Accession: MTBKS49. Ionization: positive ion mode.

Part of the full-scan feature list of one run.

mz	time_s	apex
600.424	872	2.9e2
794.501	872	2.3e2
256.261	872	2.2e2
597.411	873	4.3e2
818.470	873	1.6e2
598.415	874	1.9e2
581.412	874	1.6e2
617.419	879	2.6e2
738.481	881	1.8e2
743.433	882	7.6e2
264.261	882	5.0e2
559.395	882	3.8e2
292.227	882	2.2e2
263.249	882	2.0e3
262.723	882	1.2e3
220.163	882	1.0e3
262.635	882	8.5e2
262.948	882	7.4e2
263.736	882	7.2e2
263.079	882	6.2e2
541.384	882	6.0e2
261.242	882	4.5e2
277.240	882	3.5e2
222.182	882	2.2e2
264.194	882	1.7e2
310.238	882	1.6e2
264.077	883	5.2e2
263.627	883	4.1e2
278.248	883	1.5e2
221.172	883	4.4e2
262.842	883	2.2e2
262.224	884	2.4e3
799.452	884	6.8e2
759.426	885	2.3e2
615.414	885	3.5e2
794.501	887	2.4e2
973.545	887	1.6e2
282.272	890	1.3e3
800.445	891	2.3e2
581.415	892	1.3e3
